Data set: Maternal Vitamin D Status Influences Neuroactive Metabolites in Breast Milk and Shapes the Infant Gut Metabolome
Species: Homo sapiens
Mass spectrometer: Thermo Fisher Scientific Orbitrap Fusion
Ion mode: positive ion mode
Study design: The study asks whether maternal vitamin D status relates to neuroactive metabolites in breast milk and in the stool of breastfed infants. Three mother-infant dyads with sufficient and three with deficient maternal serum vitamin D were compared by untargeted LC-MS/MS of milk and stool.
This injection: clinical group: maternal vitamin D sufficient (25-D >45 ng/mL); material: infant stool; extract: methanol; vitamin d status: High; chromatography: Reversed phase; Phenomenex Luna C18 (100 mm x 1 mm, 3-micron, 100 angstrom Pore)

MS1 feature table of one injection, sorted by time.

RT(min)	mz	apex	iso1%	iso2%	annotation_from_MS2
27.58	136.022	1.6e5	-	-
27.67	136.022	1.7e5	-	-
27.67	111.020	2.4e5	-	-
27.74	111.020	2.3e5	-	-
27.75	282.279	2.1e5	21	2
27.76	124.087	2.1e5	-	-
27.77	136.022	1.7e5	-	-	C7H6NS+
27.82	144.982	1.9e5	-	-
27.86	136.022	1.5e5	-	-
27.88	124.087	2.0e5	-	-
27.88	139.988	1.3e5	-	-
27.91	136.022	1.7e5	-	-
27.96	603.482	1.4e5	-	-
27.96	111.020	1.7e5	-	-
28.02	136.022	1.8e5	-	-
28.04	124.087	1.8e5	-	-
28.07	124.087	1.9e5	-	-
28.09	124.087	2.1e5	-	-
28.09	111.020	1.8e5	-	-
28.10	433.298	3.4e5	-	-
28.11	111.020	1.7e5	-	-
28.18	124.087	2.1e5	-	-
28.18	144.982	2.0e5	-	-
28.18	136.022	2.0e5	-	-
28.24	297.279	8.3e5	21	2
28.24	124.087	1.9e5	-	-
28.27	144.982	1.9e5	-	-
28.31	124.087	2.4e5	-	-	C6H10N3+
28.31	111.020	1.8e5	-	-
28.35	136.022	2.2e5	-	-
28.35	111.020	1.9e5	-	-
28.47	111.020	1.5e5	-	-
28.48	124.087	2.2e5	-	-
28.50	602.488	7.2e5	14	-
28.50	338.342	1.4e5	-	-
28.53	111.020	1.5e5	-	-
28.58	601.485	2.0e6	-	-
28.58	136.022	3.0e5	-	-	C7H6NS+
28.58	124.087	2.7e5	-	-	C6H10N3+
28.67	124.087	2.6e5	-	-	C6H10N3+
28.67	136.022	3.0e5	-	-	C7H6NS+
28.67	144.982	2.3e5	-	-
28.67	603.482	1.3e5	51	-
28.70	124.087	2.0e5	-	-
28.72	136.022	3.0e5	-	-
28.72	328.321	2.7e5	19	2
28.72	124.087	2.4e5	-	-	C6H10N3+
28.72	111.020	1.6e5	-	-
28.83	136.022	2.6e5	-	-
28.88	124.087	2.0e5	-	-
28.89	136.022	2.8e5	-	-	C7H6NS+
29.00	136.022	3.7e5	-	-	C7H6NS+
29.00	124.087	2.8e5	-	-
29.00	144.982	2.4e5	-	-
29.01	111.020	1.6e5	-	-
29.05	124.087	2.0e5	10	-
29.10	144.982	2.1e5	-	-
29.16	136.022	3.1e5	-	-
29.21	136.022	2.8e5	-	-
29.25	393.298	5.7e5	24	3
29.25	602.488	4.7e5	-	-
29.25	548.504	2.0e5	39	9
29.25	385.347	1.7e5	29	4
29.25	475.415	1.6e5	35	6
29.25	416.373	1.3e5	26	3
29.35	136.022	3.0e5	-	-
29.40	136.022	3.1e5	-	-
29.41	124.087	1.8e5	-	-
29.41	144.982	1.6e5	-	-
29.48	136.022	3.4e5	-	-	C7H6NS+
29.48	144.982	2.0e5	-	-
29.51	124.087	1.4e5	-	-
29.56	548.504	2.4e5	38	9
29.56	475.414	2.3e5	35	-
29.56	385.347	1.3e5	32	-
29.66	568.566	1.9e5	43	9	C36H74NO3+
29.71	124.087	2.2e5	-	-
29.72	136.022	3.4e5	-	-	C7H6NS+
29.80	144.982	1.9e5	-	-
29.80	111.020	1.8e5	-	-
29.85	144.982	1.7e5	-	-
29.89	136.022	4.4e5	-	-	C7H6NS+
29.89	124.087	2.4e5	-	-
29.89	144.982	2.2e5	-	-
29.89	139.988	1.6e5	-	-
29.92	111.020	1.6e5	-	-
29.94	111.020	1.7e5	-	-
29.96	124.087	2.0e5	-	-
30.01	111.020	2.1e5	-	-
30.06	124.087	2.1e5	-	-
30.06	144.982	1.8e5	6	-
30.06	139.988	1.5e5	-	-
30.08	144.982	1.9e5	-	-
30.09	136.022	3.7e5	-	-
30.09	111.020	2.6e5	-	-
30.09	124.087	2.4e5	-	-
30.16	111.020	2.4e5	-	-
30.18	124.087	2.0e5	-	-
30.24	601.486	9.0e5	46	9
30.24	136.022	3.2e5	-	-
30.24	124.087	2.1e5	-	-
30.24	139.988	1.6e5	5	37
30.28	136.022	3.5e5	-	-
30.28	111.020	2.0e5	-	-
30.32	136.022	2.6e5	9	-
30.33	111.020	2.6e5	-	-
30.41	144.982	1.8e5	-	-
30.41	139.988	1.5e5	-	-
30.43	111.020	1.9e5	-	-
30.48	111.020	1.8e5	-	-
30.52	144.982	1.5e5	-	-
30.57	601.486	1.2e6	46	9
30.57	136.022	2.6e5	-	-
30.57	369.352	2.1e5	33	-	C27H45+
30.57	144.982	1.6e5	-	-
30.63	111.020	2.4e5	-	-
30.66	136.022	1.9e5	-	-
30.67	139.988	1.3e5	-	-
30.73	111.020	3.0e5	-	-
30.73	136.022	2.3e5	-	-	C7H6NS+
30.73	369.352	1.8e5	34	6	C27H45+
30.73	144.982	1.4e5	-	-
30.82	111.020	2.6e5	-	-
30.85	111.020	2.1e5	1	-
30.88	144.982	1.4e5	-	-
30.89	124.087	1.4e5	-	-
30.96	136.022	2.6e5	-	-
30.96	111.020	2.6e5	-	-
30.96	124.087	1.5e5	-	-
30.97	139.988	1.6e5	-	-
31.03	136.022	2.7e5	-	-
31.03	139.988	1.3e5	-	-
31.05	111.020	1.5e5	-	-
31.09	601.485	1.5e6	41	9
31.09	393.298	2.5e5	25	-
31.09	139.988	2.2e5	-	-
31.09	369.352	1.3e5	32	4
31.10	111.020	2.6e5	-	-
31.12	111.020	2.3e5	-	-
31.21	111.020	2.9e5	-	-
31.26	136.022	4.0e5	-	-	C7H6NS+
31.26	111.020	4.0e5	-	-
31.26	124.087	2.4e5	-	-
31.26	112.018	1.4e5	-	-
31.30	601.486	1.1e6	45	9
31.30	585.270	2.2e5	37	-
31.30	139.988	2.1e5	-	-
31.30	584.262	2.0e5	-	-
31.35	139.988	1.9e5	-	-
31.36	136.022	3.5e5	-	-
31.36	124.087	2.1e5	-	-
31.40	136.022	4.1e5	-	-	C7H6NS+
31.40	144.982	1.9e5	6	-
31.43	111.020	2.7e5	-	-
31.44	124.087	2.1e5	-	-
31.47	111.020	3.1e5	-	-
31.52	139.988	2.1e5	-	-
31.52	124.087	2.0e5	-	-
31.54	124.087	1.9e5	-	-
31.56	136.022	2.5e5	11	-
31.57	124.087	2.4e5	7	-
31.58	602.488	3.9e5	15	-
31.59	139.988	1.5e5	9	-
31.59	111.020	2.4e5	-	-
31.65	124.087	2.4e5	-	-
31.67	111.020	3.8e5	-	-
31.72	124.087	1.7e5	-	-
31.78	139.988	1.6e5	-	-
31.82	136.022	3.2e5	-	-
31.82	144.982	1.4e5	-	-
31.83	601.486	8.0e5	46	7
31.89	136.022	2.5e5	-	-
31.95	111.020	1.3e5	-	-
31.96	111.020	1.8e5	-	-
31.97	548.504	1.4e5	-	-
32.03	371.315	1.2e6	-	-	Di(2-ethylhexyl) adipate, C22H42O4 [M+H]+
32.03	601.486	9.2e5	48	9
32.03	144.982	1.7e5	-	-
32.04	393.298	5.6e5	26	4
32.04	139.988	1.4e5	-	-
32.05	136.022	1.9e5	13	-
32.06	139.988	1.5e5	-	-
32.10	124.087	1.6e5	-	-
32.11	111.020	1.5e5	-	-
32.12	111.020	1.6e5	-	-
32.17	111.020	1.7e5	-	-
32.22	139.988	1.3e5	-	-
32.23	136.022	3.7e5	-	-	C7H6NS+
32.23	111.020	2.7e5	-	-
32.23	124.087	2.2e5	-	-
32.32	111.020	2.2e5	-	-
32.33	144.982	1.7e5	-	-
32.38	111.020	1.9e5	-	-
32.39	124.087	1.8e5	-	-
32.40	139.988	1.4e5	-	-
32.47	111.020	2.2e5	-	-
32.50	136.022	3.1e5	9	-	C7H6NS+
32.50	139.988	1.6e5	-	-
32.55	139.988	1.4e5	-	-
32.59	124.087	2.2e5	-	-
